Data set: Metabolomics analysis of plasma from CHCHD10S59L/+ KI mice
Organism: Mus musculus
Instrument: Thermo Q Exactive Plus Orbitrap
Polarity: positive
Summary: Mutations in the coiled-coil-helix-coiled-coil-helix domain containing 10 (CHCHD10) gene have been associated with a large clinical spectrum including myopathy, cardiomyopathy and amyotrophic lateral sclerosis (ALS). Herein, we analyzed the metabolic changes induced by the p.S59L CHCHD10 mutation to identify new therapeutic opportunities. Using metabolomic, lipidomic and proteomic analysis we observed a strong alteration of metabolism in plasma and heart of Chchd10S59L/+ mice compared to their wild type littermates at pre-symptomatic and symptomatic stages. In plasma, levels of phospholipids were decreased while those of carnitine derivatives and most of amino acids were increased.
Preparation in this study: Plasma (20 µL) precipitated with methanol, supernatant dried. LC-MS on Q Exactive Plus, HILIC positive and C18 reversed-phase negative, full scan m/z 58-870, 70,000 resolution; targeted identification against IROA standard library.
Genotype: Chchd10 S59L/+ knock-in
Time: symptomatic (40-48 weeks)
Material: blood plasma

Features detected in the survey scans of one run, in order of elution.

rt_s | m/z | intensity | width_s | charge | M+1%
750 | 315.153 | 5.1e5 | 4 | 1 | 14
751 | 422.195 | 8.2e5 | 4 | - | -
752 | 476.779 | 8.7e5 | 6 | 2 | 49
752 | 482.779 | 8.1e5 | 17 | 2 | 57
752 | 475.771 | 6.8e5 | 6 | 2 | 70
752 | 125.987 | 6.0e5 | 8 | - | -
752 | 112.076 | 5.3e5 | 13 | - | -
752 | 120.102 | 3.6e5 | 41 | - | -
755 | 481.771 | 4.2e5 | 7 | - | -
755 | 441.758 | 2.1e6 | 7 | - | -
755 | 461.756 | 5.7e5 | 6 | - | -
755 | 462.763 | 5.3e5 | 4 | 2 | 65
756 | 442.260 | 1.1e6 | 7 | 2 | 30
757 | 489.769 | 1.4e6 | 7 | 2 | 58
759 | 144.048 | 6.2e5 | 2 | - | -
760 | 265.112 | 2.6e6 | 5 | 1 | 14
760 | 122.072 | 1.4e6 | 5 | - | -
762 | 61.041 | 5.4e5 | 22 | - | -
762 | 114.067 | 9.7e5 | 15 | 1 | 5
762 | 349.019 | 4.6e5 | 2 | - | -
762 | 162.113 | 2.5e6 | 2 | 1 | 7
762 | 104.108 | 1.9e6 | 2 | - | -
762 | 132.077 | 1.4e6 | 2 | 1 | 4
762 | 144.102 | 1.1e6 | 2 | 1 | 8
762 | 204.124 | 8.7e5 | 2 | 1 | 12
762 | 494.813 | 6.7e5 | 1 | 1 | 11
762 | 303.885 | 5.5e5 | 2 | - | -
762 | 158.118 | 4.5e5 | 2 | - | -
762 | 471.797 | 4.3e5 | 1 | - | -
762 | 138.055 | 4.2e5 | 2 | - | -
762 | 470.813 | 4.0e5 | 1 | - | -
762 | 186.957 | 3.7e5 | 2 | - | -
763 | 266.160 | 7.5e5 | 5 | 1 | 13
763 | 244.166 | 3.8e5 | 5 | 1 | 13
763 | 230.151 | 1.1e6 | 5 | 1 | 11
763 | 440.750 | 1.1e6 | 7 | - | -
764 | 112.076 | 5.6e5 | 13 | 1 | 7
764 | 447.758 | 1.3e6 | 14 | 2 | 54
764 | 441.252 | 4.9e5 | 8 | - | -
764 | 469.771 | 9.9e5 | 11 | 2 | 52
766 | 394.164 | 6.4e5 | 5 | 1 | 20
767 | 162.113 | 2.3e6 | 1 | 1 | 8
767 | 104.108 | 1.9e6 | 2 | 1 | 5
767 | 132.077 | 1.3e6 | 2 | - | -
767 | 144.102 | 1.0e6 | 1 | - | -
767 | 204.124 | 9.9e5 | 1 | 1 | 9
767 | 119.090 | 7.1e5 | 51 | - | -
767 | 494.813 | 6.5e5 | 1 | - | -
767 | 303.885 | 6.0e5 | 1 | - | -
767 | 158.118 | 4.4e5 | 2 | - | -
767 | 138.055 | 4.3e5 | 1 | - | -
767 | 471.797 | 4.3e5 | 1 | - | -
767 | 349.019 | 4.2e5 | 1 | - | -
767 | 186.957 | 4.0e5 | 2 | - | -
767 | 81.045 | 3.8e5 | 2 | - | -
767 | 223.989 | 7.7e5 | 3 | - | -
767 | 86.061 | 5.7e5 | 63 | - | -
767 | 470.813 | 3.8e5 | 2 | - | -
769 | 112.076 | 5.3e5 | 7 | - | -
770 | 61.041 | 5.2e5 | 4 | - | -
770 | 428.745 | 1.0e6 | 6 | - | -
770 | 462.763 | 9.0e5 | 9 | 1 | 23
770 | 438.190 | 4.1e5 | 5 | 1 | 25
771 | 455.756 | 5.8e5 | 8 | 2 | 54
772 | 328.153 | 3.7e5 | 4 | 1 | 12
772 | 408.179 | 5.7e5 | 4 | 1 | 20
773 | 463.265 | 4.8e5 | 9 | 1 | 12
775 | 244.166 | 5.4e5 | 5 | 1 | 13
776 | 384.179 | 7.3e5 | 5 | - | -
779 | 61.041 | 5.5e5 | 16 | - | -
779 | 490.777 | 4.8e5 | 12 | - | -
783 | 461.756 | 5.5e5 | 5 | 2 | 51
783 | 112.076 | 5.4e5 | 11 | - | -
783 | 157.170 | 2.3e6 | 4 | - | -
785 | 455.756 | 5.1e5 | 5 | 2 | 48
786 | 84.960 | 6.0e5 | 32 | - | -
788 | 454.748 | 5.3e5 | 9 | - | -
789 | 95.061 | 2.4e6 | 5 | 1 | 7
789 | 162.113 | 1.5e6 | 3 | 1 | 7
789 | 104.108 | 1.3e6 | 7 | 1 | 6
789 | 132.077 | 6.3e5 | 5 | - | -
789 | 144.102 | 6.2e5 | 3 | 1 | 7
789 | 494.813 | 5.4e5 | 1 | 1 | 13
789 | 61.041 | 5.4e5 | 16 | - | -
789 | 204.124 | 5.3e5 | 2 | 1 | 9
789 | 303.885 | 4.8e5 | 2 | - | -
789 | 471.797 | 3.7e5 | 1 | - | -
790 | 461.756 | 5.3e5 | 4 | 2 | 55
791 | 382.164 | 5.0e5 | 4 | - | -
791 | 120.102 | 3.9e5 | 38 | - | -
793 | 400.211 | 1.2e6 | 4 | 1 | 18
793 | 219.098 | 1.0e6 | 6 | - | -
793 | 244.166 | 5.4e5 | 5 | 1 | 12
793 | 112.076 | 5.3e5 | 7 | - | -
794 | 420.753 | 7.0e5 | 4 | 2 | 53
795 | 355.012 | 6.7e5 | 7 | 1 | 11
795 | 113.108 | 5.9e5 | 6 | 1 | 6
797 | 428.244 | 3.7e5 | 11 | - | -
801 | 427.742 | 7.7e5 | 12 | - | -
802 | 112.076 | 5.1e5 | 5 | - | -
